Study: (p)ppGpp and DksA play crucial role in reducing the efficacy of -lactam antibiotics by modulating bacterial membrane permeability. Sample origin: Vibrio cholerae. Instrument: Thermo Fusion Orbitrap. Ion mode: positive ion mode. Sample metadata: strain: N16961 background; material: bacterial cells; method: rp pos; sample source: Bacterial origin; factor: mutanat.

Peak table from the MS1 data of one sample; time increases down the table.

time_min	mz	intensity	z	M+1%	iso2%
7.66	499.578	2.5e4	3	57	-
7.66	548.292	1.5e4	2	72	-
7.66	335.881	5.4e3	-	-	-
7.66	129.055	4.2e3	-	-	-
7.66	280.097	4.1e3	-	-	-
7.69	262.074	3.4e4	-	-	-
7.69	453.578	1.9e4	-	-	-
7.69	153.091	1.1e4	-	-	-
7.69	81.053	4.4e3	-	-	-
7.72	385.492	3.0e4	-	-	-
7.72	155.030	2.7e4	-	-	-
7.72	548.543	1.9e4	-	-	-
7.72	308.862	6.9e3	-	-	-
7.72	203.179	5.7e3	-	-	-
7.72	457.265	5.3e3	-	-	-
7.75	431.565	4.0e4	-	-	-
7.75	197.078	3.5e4	-	-	-
7.75	127.035	3.2e4	-	-	-
7.75	457.248	2.9e4	-	-	-
7.75	427.292	1.4e4	-	-	-
7.75	120.981	1.3e4	-	-	-
7.75	432.067	7.6e3	-	-	-
7.75	223.094	7.6e3	-	-	-
7.75	299.126	6.3e3	-	-	-
7.75	93.070	4.6e3	-	-	-
7.75	253.253	4.1e3	-	-	-
7.78	564.359	3.4e4	-	-	-
7.78	394.197	3.3e4	-	-	-
7.78	569.314	2.9e4	-	-	-
7.78	547.333	2.7e4	-	-	-
7.78	183.063	1.5e4	-	-	-
7.78	530.319	1.1e4	-	-	-
7.78	203.128	8.6e3	-	-	-
7.78	472.277	8.0e3	-	-	-
7.78	100.076	5.2e3	-	-	-
7.78	206.067	4.6e3	-	-	-
7.78	563.004	4.6e3	-	-	-
7.78	149.133	4.6e3	-	-	-
7.81	454.347	1.5e4	-	-	-
7.81	245.165	9.4e3	-	-	-
7.81	151.975	4.8e3	-	-	-
7.84	374.229	3.0e4	-	-	-
7.84	177.112	1.6e4	-	-	-
7.84	408.213	1.5e4	-	-	-
7.84	473.297	1.3e4	-	-	-
7.84	218.028	9.7e3	-	-	-
7.84	131.107	8.0e3	-	-	-
7.84	593.328	7.9e3	2	92	-
7.84	461.286	7.4e3	-	-	-
7.84	158.963	6.4e3	-	-	-
7.84	165.925	4.4e3	-	-	-
7.87	652.667	1.3e4	-	-	-
7.87	69.070	1.3e4	-	-	-
7.87	622.326	1.1e4	-	-	-
7.87	430.603	9.4e3	-	-	-
7.87	311.256	6.3e3	-	-	-
7.87	153.007	4.1e3	-	-	-
7.87	237.146	3.5e3	-	-	-
7.90	600.845	3.9e4	-	-	-
7.90	197.018	3.9e4	-	-	-
7.90	193.084	1.3e4	-	-	-
7.90	205.086	1.2e4	-	-	-
7.90	584.356	1.0e4	3	81	-
7.90	195.063	9.7e3	-	-	-
7.90	253.216	7.0e3	-	-	-
7.90	599.376	6.4e3	-	-	-
7.93	633.179	4.2e4	-	-	-
7.93	162.991	2.9e4	-	-	-
7.93	520.621	1.6e4	-	-	-
7.93	141.091	1.4e4	-	-	-
7.93	376.223	1.4e4	-	-	-
7.93	181.084	6.8e3	-	-	-
7.93	302.144	4.8e3	-	-	-
7.93	201.112	4.1e3	-	-	-
7.93	355.282	3.7e3	-	-	-
7.96	538.314	4.1e4	-	-	-
7.96	207.099	1.8e4	-	-	-
7.96	659.725	1.7e4	-	-	-
7.96	443.287	1.5e4	-	-	-
7.96	185.117	1.0e4	-	-	-
7.99	658.368	3.0e4	-	-	-
7.99	823.040	2.8e4	-	-	-
7.99	544.634	1.6e4	-	-	-
7.99	130.159	1.5e4	-	-	-
7.99	657.367	1.5e4	-	-	-
7.99	593.579	9.7e3	-	-	-
7.99	225.112	9.0e3	-	-	-
7.99	532.652	7.9e3	-	-	-
7.99	293.100	7.6e3	-	-	-
7.99	179.107	6.8e3	-	-	-
7.99	117.102	5.4e3	-	-	-
8.02	329.157	8.7e3	-	-	-
8.02	167.023	4.4e3	-	-	-
8.05	347.204	3.6e4	-	-	-
8.05	325.222	1.7e4	-	-	-
8.05	213.149	3.7e3	-	-	-
8.08	358.270	2.3e4	-	-	-
8.08	141.091	1.5e4	-	-	-
8.08	148.976	1.2e4	-	-	-
8.08	468.298	7.1e3	3	74	-
